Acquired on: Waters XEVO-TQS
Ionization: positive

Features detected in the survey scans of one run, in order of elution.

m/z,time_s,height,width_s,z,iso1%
292.936,327,1.1e7,27,-,-
293.320,327,1.0e7,16,-,-
293.384,327,1.0e7,16,-,-
293.064,327,1.0e7,22,-,-
292.808,327,9.3e6,22,-,-
292.744,327,9.1e6,12,-,-
293.256,327,8.9e6,27,-,-
158.144,327,8.8e6,12,-,-
157.952,327,8.4e6,8,-,-
158.080,327,8.2e6,10,-,-
148.794,327,8.2e6,24,-,-
293.448,327,8.0e6,16,-,-
292.680,327,7.4e6,41,-,-
157.888,327,7.2e6,14,-,-
74.187,327,6.8e6,118,-,-
157.824,327,6.2e6,12,-,-
280.065,327,6.1e6,96,-,-
68.744,327,5.8e6,98,-,-
293.512,327,5.7e6,24,-,-
157.696,327,5.6e6,12,-,-
69.000,327,5.0e6,114,-,-
158.016,327,4.5e6,16,-,-
252.852,327,4.2e6,45,-,-
181.710,327,3.7e6,39,-,-
292.872,329,1.1e7,20,-,-
148.923,329,9.3e6,14,-,-
149.115,329,9.1e6,24,-,-
148.666,329,9.1e6,20,-,-
148.859,329,9.1e6,20,-,-
178.380,329,8.9e6,96,-,-
148.987,329,8.0e6,33,-,-
148.730,329,7.8e6,16,-,-
149.243,329,7.3e6,22,-,-
149.179,329,6.9e6,29,-,-
149.051,329,6.9e6,35,-,-
148.602,329,6.7e6,31,-,-
148.538,329,6.7e6,31,-,-
293.576,329,6.1e6,22,-,-
292.615,329,3.6e6,22,-,-
253.492,329,3.5e6,49,-,-
178.252,331,9.0e6,116,-,-
272.126,333,8.5e6,6,-,-
272.382,333,7.9e6,6,-,-
280.001,333,7.2e6,61,-,-
272.254,333,5.9e6,8,-,-
272.190,333,5.6e6,10,-,-
272.061,333,5.4e6,8,-,-
69.064,333,5.3e6,126,-,-
171.400,333,5.3e6,84,-,-
149.947,333,3.9e6,24,-,-
228.391,335,4.7e7,8,-,-
228.327,335,4.5e7,8,-,-
228.199,335,4.5e7,8,-,-
228.263,335,4.4e7,8,-,-
228.007,335,4.3e7,8,-,-
228.135,335,4.2e7,8,-,-
228.071,335,4.1e7,8,-,-
227.943,335,4.1e7,8,-,-
228.455,335,4.0e7,8,-,-
227.879,335,3.7e7,8,-,-
227.815,335,3.5e7,8,-,-
227.751,335,3.1e7,8,-,-
228.519,335,3.0e7,6,-,-
227.687,335,2.4e7,8,-,-
250.162,335,2.2e7,6,-,-
250.098,335,2.2e7,6,-,-
250.034,335,2.1e7,6,-,-
250.355,335,2.0e7,8,-,-
250.227,335,2.0e7,10,-,-
250.291,335,2.0e7,8,-,-
249.906,335,1.7e7,8,-,-
250.419,335,1.7e7,14,-,-
250.483,335,1.7e7,10,-,-
228.583,335,1.6e7,6,-,-
249.970,335,1.6e7,12,-,-
249.714,335,1.5e7,6,-,-
250.547,335,9.2e6,10,-,-
74.315,335,5.8e6,104,-,-
170.823,335,4.6e6,29,-,-
68.551,335,3.8e6,114,-,-
146.809,337,2.4e7,100,-,-
249.842,337,1.2e7,14,-,-
74.251,337,7.1e6,49,-,-
221.924,337,4.8e6,106,-,-
149.627,337,4.3e6,12,-,-
150.075,337,4.1e6,33,-,-
145.977,337,3.8e6,88,-,-
234.154,340,8.8e6,29,-,-
233.834,340,8.7e6,51,-,-
233.898,340,8.5e6,39,-,-
234.090,340,7.8e6,47,-,-
234.026,340,7.2e6,51,-,-
216.993,340,6.8e6,37,-,-
234.282,340,6.4e6,29,-,-
234.218,340,6.0e6,31,-,-
221.796,340,5.6e6,35,-,-
69.192,340,5.0e6,145,-,-
128.814,340,5.0e6,82,-,-
170.951,340,4.6e6,27,-,-
129.007,340,3.9e6,22,-,-
117.800,340,3.7e6,33,-,-
101.085,340,3.7e6,16,-,-
144.440,342,2.9e7,100,-,-
219.234,342,2.3e7,8,-,-
219.170,342,2.3e7,6,-,-
218.850,342,2.2e7,8,-,-
218.978,342,2.2e7,8,-,-
219.106,342,2.1e7,8,-,-
219.362,342,2.1e7,8,-,-
218.914,342,2.0e7,8,-,-
218.786,342,1.9e7,8,-,-
219.298,342,1.9e7,10,-,-
219.426,342,1.9e7,6,-,-
219.042,342,1.7e7,10,-,-
219.490,342,1.7e7,6,-,-
100.124,342,1.4e7,110,-,-
177.931,342,9.9e6,98,-,-
177.803,342,9.4e6,88,-,-
73.739,342,9.1e6,90,-,-
219.554,342,8.2e6,8,-,-
233.770,342,6.6e6,57,-,-
264.762,342,5.6e6,8,-,-
234.346,342,4.9e6,8,-,-
149.883,342,4.4e6,49,-,-
144.696,344,5.0e7,100,-,-
218.722,344,1.2e7,8,-,-
99.676,344,1.1e7,77,-,-
177.867,344,1.1e7,120,-,-
233.962,344,8.3e6,57,-,-
218.658,344,8.1e6,10,-,-
100.445,344,6.2e6,39,-,-
217.057,344,5.4e6,77,-,-
216.673,344,4.6e6,27,-,-
217.377,344,4.3e6,18,-,-
128.686,344,4.3e6,77,-,-
146.169,344,4.2e6,20,-,-
128.622,344,4.2e6,20,-,-
239.405,344,4.2e6,18,-,-
145.785,344,4.1e6,29,-,-
145.080,346,4.8e7,90,-,-
144.568,346,4.5e7,100,-,-
144.504,346,4.0e7,100,-,-
145.272,346,3.7e7,90,-,-
146.681,346,2.4e7,90,-,-
145.336,346,2.3e7,84,-,-
147.130,346,2.3e7,92,-,-
146.425,346,1.5e7,71,-,-
147.322,346,1.4e7,100,-,-
178.188,346,1.1e7,112,-,-
217.185,346,7.7e6,22,-,-
217.121,346,6.7e6,51,-,-
217.313,346,6.3e6,51,-,-
146.361,346,5.4e6,33,-,-
216.865,346,5.1e6,49,-,-
113.829,346,4.0e6,20,-,-
235.371,346,3.9e6,16,-,-
252.788,346,3.4e6,29,-,-
234.410,346,3.1e6,10,-,-
144.760,348,5.7e7,96,-,-
145.016,348,5.5e7,96,-,-
144.952,348,5.4e7,100,-,-
144.824,348,5.2e7,96,-,-
144.632,348,5.1e7,96,-,-
144.888,348,5.0e7,100,-,-
146.937,348,2.5e7,92,-,-
146.873,348,2.4e7,94,-,-
146.617,348,2.2e7,100,-,-
178.316,348,1.1e7,98,-,-
100.380,348,9.6e6,86,-,-
233.578,348,7.2e6,53,-,-
74.123,348,6.9e6,77,-,-
216.929,348,6.4e6,49,-,-
217.249,348,6.3e6,43,-,-
181.966,348,4.8e6,31,-,-
128.878,348,4.5e6,59,-,-
297.162,348,3.6e6,27,-,-
146.041,348,3.3e6,24,-,-
145.593,348,3.0e6,16,-,-
117.864,348,2.9e6,8,-,-
278.657,350,2.1e7,290,-,-
99.932,350,1.4e7,75,-,-
99.996,350,1.4e7,98,-,-
100.252,350,1.3e7,80,-,-
145.400,350,1.2e7,100,-,-
226.918,350,5.9e6,33,-,-
171.208,350,5.4e6,20,-,-
68.936,350,4.6e6,153,-,-
216.737,350,3.8e6,29,-,-
150.139,350,3.4e6,31,-,-
147.065,352,2.8e7,98,-,-
147.194,352,2.2e7,102,-,-
177.996,352,1.1e7,112,-,-
279.489,352,1.0e7,196,-,-
233.706,352,7.8e6,61,-,-
222.052,352,5.7e6,37,-,-
233.450,352,5.0e6,22,-,-
145.465,352,5.0e6,73,-,-
238.957,352,4.4e6,29,-,-
253.556,352,4.4e6,14,-,-
217.441,352,4.0e6,14,-,-
146.233,352,3.7e6,12,-,-
146.105,352,3.6e6,18,-,-
221.668,352,3.2e6,27,-,-
117.736,352,3.2e6,16,-,-
145.144,354,4.9e7,90,-,-
145.208,354,4.4e7,96,-,-
147.001,354,2.5e7,90,-,-
146.553,354,2.2e7,100,-,-
73.675,354,7.7e6,65,-,-
235.563,354,7.5e6,22,-,-
233.642,354,6.9e6,53,-,-
279.617,354,6.1e6,92,-,-
239.021,354,4.8e6,29,-,-
216.801,354,4.3e6,22,-,-
118.312,354,3.9e6,16,-,-
254.068,354,3.6e6,24,-,-
236.459,354,3.6e6,24,-,-
253.108,354,3.3e6,16,-,-
146.745,356,2.4e7,92,-,-
147.258,356,1.9e7,100,-,-
147.386,356,7.6e6,96,-,-
73.611,356,6.4e6,84,-,-
363.048,356,5.0e6,31,-,-
171.144,356,4.8e6,35,-,-
238.829,356,4.3e6,29,-,-
362.343,356,3.6e6,24,-,-
253.748,356,3.5e6,14,-,-
195.285,356,3.4e6,14,-,-
297.290,356,3.4e6,14,-,-
69.320,356,2.9e6,22,-,-
194.133,358,1.1e7,16,-,-
144.376,358,1.1e7,92,-,-
194.005,358,1.1e7,8,-,-
194.069,358,1.0e7,8,-,-
194.261,358,9.7e6,18,-,-
193.941,358,9.6e6,10,-,-
194.197,358,9.4e6,27,-,-
360.166,358,8.8e6,24,-,-
194.325,358,8.8e6,14,-,-
361.447,358,8.4e6,29,-,-
194.453,358,8.2e6,63,-,-
193.812,358,8.2e6,24,-,-
193.876,358,7.5e6,16,-,-
194.389,358,7.5e6,69,-,-
193.748,358,6.6e6,69,-,-
279.681,358,6.2e6,94,-,-
193.684,358,5.9e6,27,-,-
68.872,358,5.7e6,94,-,-
221.732,358,5.4e6,45,-,-
362.151,358,5.4e6,22,-,-
362.856,358,5.2e6,24,-,-
251.955,358,5.0e6,55,-,-
362.599,358,4.8e6,14,-,-
222.372,358,4.2e6,27,-,-
213.983,360,2.1e7,6,-,-
213.855,360,2.0e7,6,-,-
214.176,360,2.0e7,6,-,-
358.438,360,1.9e7,29,-,-
213.919,360,1.9e7,6,-,-
214.048,360,1.6e7,10,-,-
99.740,360,1.3e7,84,-,-
360.358,360,7.1e6,31,-,-
73.803,360,7.0e6,110,-,-
233.514,360,6.1e6,35,-,-
55.807,360,6.0e6,61,-,-
56.127,360,5.3e6,37,-,-
361.639,360,5.3e6,31,-,-
362.215,360,4.8e6,27,-,-
233.386,360,4.6e6,27,-,-
221.860,360,4.0e6,35,-,-
253.940,360,4.0e6,18,-,-
253.428,360,3.8e6,22,-,-
359.718,362,9.8e6,27,-,-
360.102,362,9.1e6,29,-,-
361.959,362,6.5e6,20,-,-
222.116,362,5.6e6,55,-,-
235.435,362,5.2e6,84,-,-
361.575,362,5.0e6,31,-,-
252.212,362,4.8e6,41,-,-
181.838,362,4.8e6,37,-,-
55.615,362,4.1e6,37,-,-
253.876,362,3.8e6,20,-,-
298.890,362,3.0e6,16,-,-
343.135,364,2.9e7,14,-,-
343.007,364,2.8e7,14,-,-
343.199,364,2.2e7,14,-,-
343.327,364,2.2e7,12,-,-
343.263,364,2.0e7,14,-,-
361.383,364,1.1e7,24,-,-
343.519,364,9.3e6,22,-,-
279.937,364,8.6e6,63,-,-
280.193,364,8.2e6,75,-,-
280.258,364,7.9e6,77,-,-
280.129,364,7.9e6,88,-,-
360.230,364,7.7e6,29,-,-
360.294,364,7.5e6,37,-,-
73.995,364,7.0e6,118,-,-
279.745,364,7.0e6,65,-,-
251.891,364,6.7e6,22,-,-
252.019,364,6.5e6,22,-,-
280.322,364,6.0e6,86,-,-
280.386,364,5.7e6,73,-,-
344.287,364,5.7e6,22,-,-
251.507,364,5.6e6,33,-,-
251.699,364,5.0e6,35,-,-
344.031,364,4.7e6,12,-,-
299.467,364,4.1e6,10,-,-
360.807,366,2.2e7,31,-,-
100.060,366,1.6e7,94,-,-
100.316,366,1.3e7,80,-,-
321.045,366,1.0e7,20,-,-
361.511,366,8.1e6,22,-,-
74.059,366,7.2e6,90,-,-
361.767,366,6.0e6,29,-,-
343.775,366,5.3e6,20,-,-
251.827,366,5.2e6,41,-,-
252.083,366,5.1e6,39,-,-
361.831,366,4.9e6,31,-,-
227.431,366,4.7e6,27,-,-
195.029,366,4.2e6,16,-,-
342.879,368,2.7e7,12,-,-
342.815,368,2.7e7,14,-,-
342.687,368,2.6e7,12,-,-
342.751,368,2.3e7,14,-,-
342.623,368,2.1e7,12,-,-
343.391,368,1.8e7,12,-,-
359.398,368,1.7e7,29,-,-
343.455,368,1.6e7,14,-,-
359.590,368,9.9e6,20,-,-
343.583,368,7.0e6,12,-,-
178.444,368,6.5e6,104,-,-
362.663,368,5.0e6,33,-,-
362.791,368,4.9e6,24,-,-
280.450,368,4.7e6,33,-,-
363.176,368,4.5e6,16,-,-
298.762,368,4.1e6,14,-,-
342.943,370,2.8e7,12,-,-
343.071,370,2.5e7,14,-,-
361.063,370,2.4e7,24,-,-
360.615,370,2.2e7,22,-,-
361.255,370,1.9e7,22,-,-
342.559,370,1.4e7,12,-,-
99.868,370,1.4e7,100,-,-
100.188,370,1.3e7,96,-,-
359.462,370,1.3e7,29,-,-
344.928,370,1.2e7,10,-,-
344.479,370,9.4e6,12,-,-
321.237,370,9.1e6,24,-,-
55.871,370,5.4e6,35,-,-
116.135,372,5.5e7,6,-,-
115.942,372,5.4e7,6,-,-
116.070,372,5.3e7,6,-,-
116.006,372,5.1e7,6,-,-
115.878,372,5.1e7,6,-,-
116.199,372,5.1e7,6,-,-
116.263,372,4.7e7,6,-,-
115.814,372,4.6e7,6,-,-
115.750,372,4.3e7,6,-,-
115.686,372,4.3e7,6,-,-
116.327,372,3.5e7,6,-,-
115.622,372,3.3e7,6,-,-
115.558,372,2.9e7,6,-,-
326.807,374,7.6e7,12,-,-
326.743,374,7.6e7,12,-,-
326.936,374,7.4e7,16,-,-
327.128,374,7.3e7,16,-,-
326.871,374,7.2e7,16,-,-
327.000,374,7.0e7,14,-,-
326.679,374,6.8e7,14,-,-
327.064,374,6.6e7,14,-,-
327.192,374,6.5e7,14,-,-
327.256,374,6.4e7,14,-,-
326.615,374,6.4e7,14,-,-
327.320,374,5.3e7,14,-,-
326.551,374,5.2e7,16,-,-
329.177,374,5.2e7,14,-,-
328.920,374,5.0e7,10,-,-
328.792,374,4.9e7,14,-,-
328.856,374,4.9e7,14,-,-
328.728,374,4.5e7,12,-,-
329.113,374,4.5e7,14,-,-
329.048,374,4.4e7,16,-,-
328.984,374,4.3e7,16,-,-
327.384,374,4.2e7,12,-,-
329.241,374,4.1e7,16,-,-
326.487,374,4.0e7,16,-,-
328.664,374,3.9e7,12,-,-
328.600,374,3.6e7,16,-,-
329.305,374,3.6e7,14,-,-
328.536,374,3.5e7,14,-,-
327.448,374,2.6e7,14,-,-
328.472,374,2.4e7,14,-,-
657.426,376,1.0e8,8,-,-
657.554,376,9.7e7,6,-,-
657.618,376,9.6e7,8,-,-
611.780,376,8.8e7,6,-,-
657.747,376,5.8e7,8,-,-
655.762,376,4.8e7,10,-,-
623.048,376,2.2e7,14,-,-
556.978,378,1.0e8,6,-,-
